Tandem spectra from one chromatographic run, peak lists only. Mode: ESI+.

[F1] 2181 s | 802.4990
Peak m/z;norm. int.
124.9996;3
184.0732;100
185.0768;10
186.0775;3
277.2157;4
341.3050;7
364.2264;5
382.2380;3
444.1939;2
462.2028;6
480.2146;2
518.2291;5
536.2404;9
617.5131;7
661.4747;2
704.5228;4
730.4465;3
744.4580;3
784.4898;10
802.5004;39

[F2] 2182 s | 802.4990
Peak m/z;norm. int.
184.0745;6
364.3453;3
378.3212;3
382.3608;2
462.3106;5
518.3555;8
536.2096;16
617.6511;32
661.6452;5
702.4567;3
704.6598;6
730.7269;6
743.6180;6
744.6199;9
759.7016;3
766.6607;3
774.7516;3
783.9306;9
784.7069;100
785.6337;8

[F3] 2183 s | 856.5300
Peak m/z;norm. int.
341.3165;50
491.5318;14
519.5475;20
531.5083;10
628.5364;19
632.4878;9
654.5689;15
668.5065;9
671.7468;29
679.6431;13
697.6091;34
708.5739;9
715.6046;66
756.5578;13
796.7406;54
797.6555;48
813.6666;32
820.7026;21
822.6921;16
824.2019;17
824.8141;16
838.7114;100

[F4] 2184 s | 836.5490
Peak m/z;norm. int.
95.0856;4
124.9999;6
146.9822;4
184.0731;100
185.0759;5
200.1053;3
311.2363;5
322.2164;6
324.1365;3
340.2258;11
341.3043;21
358.2376;4
367.2599;5
420.1852;3
438.2033;5
494.2289;5
512.2392;9
635.4719;3
653.4739;20
695.4792;6
760.4852;3
778.5005;12

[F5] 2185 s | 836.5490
Peak m/z;norm. int.
184.0819;3
341.3666;2
651.6500;78
676.5335;4
695.6578;4
713.6656;3
736.6382;5
738.7910;5
748.5406;2
749.6985;4
759.4970;2
760.7186;3
775.6357;2
776.6223;3
777.6322;26
778.6409;100
792.7561;2
793.6807;8
800.6141;2
802.6131;2
804.5851;4
818.6877;14

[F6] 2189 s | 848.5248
Peak m/z;norm. int.
95.0856;3
105.0700;4
129.0544;3
149.0616;2
151.1115;2
157.0501;3
173.0808;21
184.0732;100
185.0767;4
201.0749;3
225.1123;5
242.2589;2
253.1082;3
294.3152;7
341.3049;13
392.2917;8
439.3409;3
665.5132;20
707.5261;9
715.4101;2
716.4255;8
752.8112;2

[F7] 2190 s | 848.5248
Peak m/z;norm. int.
225.1187;8
341.3622;27
392.3381;94
439.4434;31
457.2949;12
477.4248;8
549.6294;8
564.4393;11
616.5970;18
630.4434;10
663.6295;16
682.4525;15
688.5916;13
707.6419;30
716.5950;15
761.5325;10
788.9915;11
789.7535;38
805.6119;9
812.5886;15
816.5778;11
830.6559;100

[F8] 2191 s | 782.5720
Peak m/z;norm. int.
183.9955;100
391.4043;3
392.3630;2
514.3776;2
516.4366;2
544.5153;3
599.6430;6
640.9701;3
641.6302;26
722.7073;3
723.6624;37
763.9100;4
764.7391;26

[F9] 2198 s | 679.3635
Peak m/z;norm. int.
184.0371;40
258.2516;13
341.4228;26
386.8982;14
395.2575;15
423.2913;23
445.3391;14
505.4529;17
519.4210;14
538.4407;22
561.5593;23
580.6041;35
581.5284;34
620.7659;30
621.6995;21
625.9462;13
635.5700;18
636.5772;16
660.6651;57
661.6046;100
662.5626;97
667.9656;28

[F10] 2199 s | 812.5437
Peak m/z;norm. int.
124.9997;3
146.9817;16
184.0731;100
185.0769;5
287.2366;3
304.0918;9
329.1119;3
341.3044;4
343.2634;3
376.1130;3
388.1862;4
441.2374;4
500.3112;5
513.2589;3
541.3856;43
572.3327;3
611.4633;13
627.5322;9
629.4745;41
665.3781;36
724.4517;13
753.4634;4

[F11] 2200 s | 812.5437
Peak m/z;norm. int.
183.9948;9
341.3900;3
388.2252;6
500.3971;4
501.3558;4
559.4836;4
585.5197;8
611.5869;7
627.0677;4
627.6924;71
629.6972;15
642.5768;3
643.5930;9
671.6937;8
723.6558;3
724.6110;76
735.5653;30
752.7689;7
753.5971;100
780.5793;4
794.6564;40
795.7652;22

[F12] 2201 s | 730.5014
Peak m/z;norm. int.
184.0083;3
264.2039;2
467.4924;4
507.4886;45
589.5721;100
630.4860;15
632.6651;4
712.6051;14

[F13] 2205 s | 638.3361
Peak m/z;norm. int.
143.1760;3
171.8019;3
183.0991;3
184.0727;9
216.8386;3
219.8171;4
393.0891;8
406.7104;3
422.1427;3
470.1188;4
491.0639;4
525.1831;9
526.1823;34
581.2440;15
582.2452;100
603.5848;3

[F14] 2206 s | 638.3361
Peak m/z;norm. int.
370.2039;3
479.2520;3
497.5000;3
526.3626;4
547.4476;4
562.6797;3
581.3079;8
582.3927;100
595.5089;3
620.5907;11
621.5411;22

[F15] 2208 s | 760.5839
Peak m/z;norm. int.
184.0171;100
184.9531;3
448.2611;4
494.3611;2
522.4891;2
619.6303;19
717.5709;4
742.7192;11
760.5776;13

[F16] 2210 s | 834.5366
Peak m/z;norm. int.
184.0254;20
311.3526;26
341.3604;43
343.3392;24
440.5334;21
441.4445;34
641.7118;13
649.6566;100
657.6782;25
675.6209;21
693.7853;18
736.7242;19
747.7049;15
757.6490;16
764.7690;14
775.7421;27
782.7496;36
791.7291;14
798.6907;24
800.7156;50
802.7621;17
816.6600;95

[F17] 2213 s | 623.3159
Peak m/z;norm. int.
216.2063;2
241.1911;4
242.2741;5
243.2921;3
271.2165;6
272.2793;8
273.2328;6
279.2324;4
280.1219;3
335.2725;5
336.2830;9
337.2733;9
433.2597;11
434.2476;18
435.2414;5
454.1783;4
455.2868;3
509.3533;4
510.3411;16
511.2947;32
566.2942;32
567.3799;100

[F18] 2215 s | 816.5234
Peak m/z;norm. int.
184.0042;17
307.1405;7
341.3149;3
392.3704;9
407.3428;6
425.3140;5
530.2676;4
548.3405;10
631.6675;4
639.6850;5
657.6497;6
675.6141;20
676.5471;4
698.6108;3
716.6320;8
755.6329;4
757.7518;6
764.7385;3
780.6021;12
782.7640;24
784.6032;4
798.6495;100

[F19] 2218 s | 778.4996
Peak m/z;norm. int.
184.0513;6
313.2810;2
340.3952;3
341.3309;4
420.1393;3
438.3608;4
494.3482;7
512.3763;8
597.6094;22
619.6042;5
637.6239;100
664.5729;2
678.6052;3
680.7073;7
698.6313;3
719.6412;2
720.5967;7
735.6812;3
750.7532;3
760.6464;83
761.6143;3

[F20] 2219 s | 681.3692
Peak m/z;norm. int.
187.1755;11
323.3175;14
397.2480;14
412.2414;21
413.2307;18
419.4257;12
528.2969;17
533.6501;12
557.6416;38
582.5296;14
583.4354;22
600.6917;18
601.7361;13
621.4826;34
622.4899;54
623.5533;20
637.6241;14
638.6217;19
645.4997;17
662.5085;26
663.6384;100
672.9891;20

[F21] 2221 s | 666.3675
Peak m/z;norm. int.
215.1434;3
223.0520;4
271.2060;6
279.1142;8
335.1772;9
433.1544;6
453.1225;7
509.1850;38
565.2477;14
621.3098;100

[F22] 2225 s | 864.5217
Peak m/z;norm. int.
264.1645;5
341.3540;46
366.2060;3
395.3936;5
439.4330;100
453.5531;9
485.4536;26
499.5410;3
511.5313;3
529.5692;5
557.5038;4
562.4468;16
579.6309;3
580.4714;19
591.5867;3
626.4532;16
652.4407;4
698.4940;45
706.4515;10
723.6646;11
805.6604;7
846.6016;17

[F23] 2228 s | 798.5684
Peak m/z;norm. int.
183.9713;72
389.2152;2
392.3306;7
407.2908;9
612.5220;4
613.6315;4
615.6973;6
639.6454;4
657.6234;17
658.6399;2
698.6896;3
699.6467;3
700.7622;2
737.6959;3
738.6592;15
739.6099;40
755.7025;2
762.5898;7
779.8620;6
780.6534;100

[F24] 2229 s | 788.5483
Peak m/z;norm. int.
183.9702;76
184.9247;4
364.3727;15
365.1978;3
520.3365;3
524.3951;3
536.4713;8
548.3345;6
603.6373;100
605.5660;2
647.6093;39
650.6551;2
688.6331;4
727.0517;3
729.5820;20
738.6984;3
745.5717;3
752.5930;3
756.5656;5
770.6772;50
771.5764;5
779.5238;3

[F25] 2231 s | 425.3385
Peak m/z;norm. int.
111.0934;6
135.0998;6
137.1274;8
163.1245;5
175.1391;5
193.1809;9
199.1747;6
215.1969;11
217.2090;7
243.2709;10
255.2823;8
267.2812;6
285.1391;8
315.3630;6
349.3982;7
351.2355;5
365.3679;16
366.4092;5
367.3585;23
391.4156;6
407.4679;100
408.4115;22

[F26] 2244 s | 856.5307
Peak m/z;norm. int.
341.2908;49
585.5417;85
597.5274;21
611.5962;17
621.6065;10
639.5617;38
671.6392;27
679.7278;8
697.7399;18
708.5731;100
715.5828;65
720.5779;24
738.6822;27
752.6484;18
762.6675;11
763.5825;8
796.6615;16
797.7026;11
813.6530;7
820.7390;8
824.7377;7
838.6555;53

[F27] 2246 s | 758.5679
Peak m/z;norm. int.
183.9920;100
185.0239;4
599.6231;2
617.6331;17
740.6570;12

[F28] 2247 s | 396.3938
Peak m/z;norm. int.
111.0147;7
154.1303;9
156.0422;6
170.1633;4
184.1001;6
201.2372;6
224.7925;5
239.1082;5
284.3446;6
296.1751;7
298.2583;7
308.3298;9
322.2775;9
325.8855;15
337.3889;7
338.3718;16
339.1068;5
365.9788;22
368.4412;5
378.3935;100
380.3315;18
388.3563;6

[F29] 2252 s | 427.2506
Peak m/z;norm. int.
179.0009;6
180.9801;3
194.9958;12
196.9753;3
197.0114;6
210.9907;10
213.0065;4
229.0014;8
247.0634;9
261.0791;4
263.0585;12
265.0742;13
277.0741;3
279.0535;5
279.0898;9
281.0690;7
295.0845;3
297.0639;3
329.1415;2
345.1702;2
347.1523;4
427.2512;100

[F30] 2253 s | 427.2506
Peak m/z;norm. int.
178.9190;55
180.9973;6
192.9753;10
194.9529;53
196.9307;10
210.9306;19
247.0228;94
248.0923;6
261.0324;100
263.0107;51
265.1276;17
269.2200;26
277.0208;27
279.0333;42
287.2435;6
295.1607;9
329.1467;93
343.1752;6
345.1322;28
347.2420;41
409.3956;6
410.2396;8

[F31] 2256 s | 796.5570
Peak m/z;norm. int.
183.9934;44
340.1890;3
358.3336;3
376.2878;4
439.3798;3
512.4321;4
530.3452;7
611.6390;2
613.5906;7
655.5748;16
678.6027;4
698.6693;17
708.5003;5
736.6257;6
737.5887;100
738.6284;3
753.6262;4
760.6379;4
762.6192;4
778.0094;5
778.6143;91
779.6923;5

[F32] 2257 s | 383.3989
Peak m/z;norm. int.
109.1479;7
122.9981;9
177.1256;24
189.2022;12
209.0745;9
237.0923;14
253.2330;17
261.2945;9
267.2043;15
279.2640;8
283.2530;13
293.1953;10
295.3059;22
309.3602;10
323.3072;52
325.1551;26
341.3655;7
355.3844;25
356.4347;11
365.3275;100
366.3740;44
383.3933;28

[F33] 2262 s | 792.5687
Peak m/z;norm. int.
184.0365;33
526.4554;2
607.6853;5
651.6616;13
664.6821;2
694.6528;3
733.6347;4
749.5944;3
756.7108;6
758.6838;25
760.7086;3
774.7114;100

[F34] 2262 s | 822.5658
Peak m/z;norm. int.
146.9817;9
184.0731;57
599.5039;3
639.4946;100
681.5062;5
763.4877;18
822.5771;2

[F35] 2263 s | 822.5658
Peak m/z;norm. int.
184.0749;3
637.7167;3
639.6457;12
681.6765;7
763.6295;100
779.6913;2
804.6911;16

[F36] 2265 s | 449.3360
Peak m/z;norm. int.
141.1743;39
215.1917;22
223.2672;30
237.1806;25
253.1928;36
259.8579;21
307.2581;23
349.3560;25
366.6849;27
369.2296;34
374.1315;26
377.3539;28
385.4710;34
389.2342;45
393.3035;33
403.4142;64
407.4012;37
419.1404;61
419.9666;40
421.7647;25
432.5085;77
433.3466;100

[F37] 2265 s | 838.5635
Peak m/z;norm. int.
125.0006;4
146.9817;21
164.0085;5
184.0731;99
204.0391;10
304.0916;6
329.1103;4
341.3039;19
567.4012;52
609.3556;5
637.4793;20
653.5476;9
655.4903;100
667.3547;5
679.4886;9
691.3945;37
697.4973;16
750.4659;12
778.5070;6
779.4835;17
795.4753;6
838.5723;10

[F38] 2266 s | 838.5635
Peak m/z;norm. int.
183.9701;4
341.3592;5
585.5363;5
637.6220;5
653.6155;78
655.6830;15
669.4971;14
679.6185;7
697.6098;22
715.5609;11
750.5170;39
761.6472;22
777.5771;7
778.6057;17
779.5839;100
780.6924;10
794.6558;4
795.5864;19
796.5923;9
802.7493;4
820.6371;46
821.6827;14

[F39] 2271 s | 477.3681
Peak m/z;norm. int.
137.0538;14
151.1619;6
181.0338;7
185.1976;6
209.0887;7
255.2199;6
291.0591;10
308.2080;8
341.3679;44
383.1943;5
403.3343;40
409.4109;49
417.5127;15
419.3036;30
427.4455;21
431.5241;14
435.1786;8
441.4747;79
445.4425;89
459.4207;100
460.3140;28
469.4930;13

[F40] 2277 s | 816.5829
Peak m/z;norm. int.
184.0799;21
342.2780;3
392.3708;11
407.2958;6
416.2995;3
425.2722;5
530.4778;3
548.3616;5
631.7594;9
639.6113;5
642.3958;5
644.6698;3
657.7048;7
675.6414;24
676.5874;5
716.6489;6
757.7298;8
780.6497;13
782.1605;3
782.8004;24
784.7242;10
798.6897;100

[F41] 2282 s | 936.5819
Peak m/z;norm. int.
391.1682;18
412.2750;20
642.4292;15
651.6850;14
652.3485;26
751.6962;18
772.0663;22
776.6463;14
791.6429;34
794.7485;16
796.7158;39
838.5853;48
876.6655;69
877.7916;78
884.2307;15
900.5971;25
901.7734;15
904.8868;72
914.5536;20
918.7063;100
919.7429;24
921.7953;14

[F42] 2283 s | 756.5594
Peak m/z;norm. int.
184.0157;49
264.0781;4
493.4888;9
532.5249;3
533.5254;19
614.7471;4
615.6068;100
656.6401;6
658.6145;4
697.6383;10
738.6483;18

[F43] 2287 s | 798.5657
Peak m/z;norm. int.
184.0141;100
392.4388;5
407.3140;5
516.3219;2
558.4344;3
615.6589;7
618.5839;3
639.7396;5
656.5008;2
657.6598;24
658.5922;9
698.6100;2
699.7571;6
700.6994;4
737.6732;3
738.6613;15
739.6486;57
754.6786;3
755.7155;3
762.6384;5
779.6676;21
780.7034;77

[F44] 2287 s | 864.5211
Peak m/z;norm. int.
95.0853;6
97.1006;3
99.0440;6
105.0697;2
109.1008;4
123.1169;4
133.1014;3
142.0264;3
151.1112;5
155.0103;4
171.0649;2
173.0809;6
184.0732;27
264.1353;3
267.2667;3
310.3098;6
341.3050;33
395.3160;8
439.3417;100
485.3484;9
681.5035;10
805.4957;3

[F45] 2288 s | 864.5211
Peak m/z;norm. int.
341.3459;51
395.4227;6
410.4251;4
439.4394;100
449.5249;4
453.4590;9
485.5115;30
515.4337;5
529.5247;5
557.4960;6
562.5306;16
580.5087;22
591.5720;5
626.5017;13
652.5694;5
679.7296;4
698.5128;35
706.4996;9
723.7584;10
804.8304;4
805.6846;16
846.6685;27

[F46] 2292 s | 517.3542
Peak m/z;norm. int.
178.9843;5
309.3069;5
325.1748;5
341.2975;8
363.2852;4
370.3165;7
376.0537;15
385.4585;5
429.3818;8
446.3758;5
451.3123;6
454.1843;6
459.2392;9
461.4508;11
467.4868;21
473.7259;7
485.5524;37
492.0787;11
495.7460;10
499.5400;100
504.4098;6
509.0449;5

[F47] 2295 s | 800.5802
Peak m/z;norm. int.
183.9948;15
185.0692;2
641.6534;3
659.6670;17
740.6567;3
741.6851;4
782.6893;100

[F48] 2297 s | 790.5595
Peak m/z;norm. int.
183.9926;23
406.4081;3
605.6832;54
649.6472;26
650.6318;9
690.6956;3
692.6861;3
730.7335;3
731.6384;5
747.7465;3
754.7639;13
756.6677;41
758.7513;2
772.6609;100
773.5011;3

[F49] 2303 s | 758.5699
Peak m/z;norm. int.
183.9688;100
184.9829;2
518.3739;13
617.5576;9
698.6500;2
699.6546;6
740.6190;31

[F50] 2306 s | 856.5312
Peak m/z;norm. int.
341.2837;53
425.3305;47
451.4149;6
545.5594;9
585.5980;14
588.4695;10
589.5761;13
663.6595;8
671.5812;100
696.5745;8
697.6418;11
708.6469;15
710.5952;10
715.6288;15
738.5245;9
796.5966;7
797.6192;10
804.6652;11
820.6882;10
822.6300;8
824.6941;9
838.6239;38

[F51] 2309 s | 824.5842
Peak m/z;norm. int.
183.9700;14
556.4158;3
558.3775;3
639.6931;3
641.5853;16
664.4425;4
665.6183;3
683.6291;17
684.6906;2
748.7137;7
763.5888;4
764.5762;7
765.6101;100
766.6870;3
781.5882;2
788.6722;6
792.6824;7
806.6299;89

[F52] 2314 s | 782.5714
Peak m/z;norm. int.
184.0391;100
542.5206;2
597.6880;2
599.7268;4
641.6489;24
722.6162;5
723.6401;22
764.6947;14

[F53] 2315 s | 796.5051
Peak m/z;norm. int.
184.0147;9
340.2400;3
341.3659;2
376.2871;5
439.4549;4
512.3361;5
530.3551;6
613.5027;3
655.6793;10
678.6810;3
698.6711;20
736.6318;4
737.5922;19
760.5842;4
778.6307;100
779.5651;2

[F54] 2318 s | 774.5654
Peak m/z;norm. int.
184.0473;54
185.0424;4
186.0948;3
506.4061;6
534.5048;2
589.7812;2
591.6891;2
633.7751;32
715.6525;4
731.6549;4
738.8561;2
756.6992;100
757.7734;4

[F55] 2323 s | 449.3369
Peak m/z;norm. int.
151.0565;14
179.0145;13
183.0550;10
361.4112;20
362.3678;13
368.2784;6
371.4255;6
375.2272;6
385.4486;8
389.4416;49
390.3517;7
392.2623;10
402.2675;6
404.4433;20
407.2328;12
413.3629;7
414.2732;6
431.3468;100
432.4739;11
433.4797;10
440.2788;13
440.8944;6

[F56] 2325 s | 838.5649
Peak m/z;norm. int.
95.0849;7
120.9659;9
146.9818;40
164.0094;6
184.0732;100
245.0184;5
304.0917;5
313.2524;5
329.1128;6
340.1668;6
341.3036;25
358.2358;10
369.2767;6
539.2740;5
553.3789;6
567.4009;32
637.4816;8
653.5550;6
655.4901;73
655.6199;5
697.4939;8
698.5346;6

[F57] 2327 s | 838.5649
Peak m/z;norm. int.
341.3188;7
530.3185;6
653.6735;100
655.6869;11
669.5369;15
679.6497;6
694.5352;13
697.6494;13
698.6428;6
715.6832;6
720.5070;6
750.5602;17
761.7159;10
778.6400;26
779.6031;85
780.5577;6
795.6279;12
796.6619;15
802.7471;9
806.7079;6
820.6309;46
821.7358;9

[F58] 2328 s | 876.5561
Peak m/z;norm. int.
184.0818;10
392.4568;16
577.7142;49
603.7268;29
650.6800;9
658.4727;12
693.5171;10
703.6575;14
704.5922;14
716.5228;78
730.5444;100
741.5997;11
742.4995;10
753.6365;9
758.5333;11
759.6172;11
789.5687;18
798.6116;10
816.5948;17
817.7576;18
858.5936;76
859.8181;12

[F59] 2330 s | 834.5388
Peak m/z;norm. int.
341.3030;45
342.2747;43
343.3844;24
519.5345;43
520.4719;63
521.4858;92
531.5206;22
533.4951;32
547.5667;36
557.4326;24
574.5228;22
575.4847;44
643.6594;44
644.5273;93
649.6381;63
656.5047;35
662.5022;21
674.5405;36
688.5551;23
693.7090;65
775.6138;29
816.7018;100

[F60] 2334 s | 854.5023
Peak m/z;norm. int.
341.3963;4
547.5505;5
587.5365;35
613.5130;3
628.5805;4
651.6282;4
668.6760;4
669.6485;100
676.4800;19
693.4421;5
694.4905;84
708.4800;74
709.5241;6
713.6328;6
731.7088;5
737.5718;5
754.6229;4
756.7569;5
794.6754;7
795.6369;8
811.5588;17
836.5563;19

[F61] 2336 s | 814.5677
Peak m/z;norm. int.
184.0025;23
341.3742;6
390.3573;6
519.4286;19
562.4232;5
613.6054;4
628.7276;4
629.6482;100
631.6130;6
655.7510;9
673.5930;44
674.4448;6
737.6479;5
754.9221;5
755.6078;48
756.6859;5
770.6891;4
771.6666;4
778.7338;17
780.6990;9
796.6506;92
797.5466;5

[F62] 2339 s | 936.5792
Peak m/z;norm. int.
475.5182;21
592.4058;19
692.6321;38
693.6245;23
735.3575;17
750.5701;20
751.8398;19
806.7526;20
818.8396;21
820.6453;27
825.2446;20
838.7722;20
876.7878;61
877.7264;41
878.9083;42
884.4276;28
890.6585;22
900.7780;39
915.1775;19
918.6604;100
919.4675;18
927.7618;51

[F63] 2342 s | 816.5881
Peak m/z;norm. int.
184.0174;28
281.2627;3
294.3233;4
364.3373;3
392.4419;20
425.4197;4
519.5347;7
548.4496;6
631.7180;8
639.7323;3
642.5852;7
644.5602;4
657.7271;8
675.6442;31
676.6004;6
716.6409;4
757.7126;13
764.6659;8
780.6802;8
782.7753;23
784.6562;18
798.6985;100

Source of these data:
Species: Papio anubis
Instrument: LTQ Orbitrap Velos (Thermo Scientific)
Study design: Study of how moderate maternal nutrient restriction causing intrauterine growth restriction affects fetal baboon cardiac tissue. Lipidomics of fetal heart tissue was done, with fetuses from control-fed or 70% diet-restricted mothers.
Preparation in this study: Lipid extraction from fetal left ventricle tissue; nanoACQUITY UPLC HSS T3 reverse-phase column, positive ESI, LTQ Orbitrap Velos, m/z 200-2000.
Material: fetal cardiac tissue
Data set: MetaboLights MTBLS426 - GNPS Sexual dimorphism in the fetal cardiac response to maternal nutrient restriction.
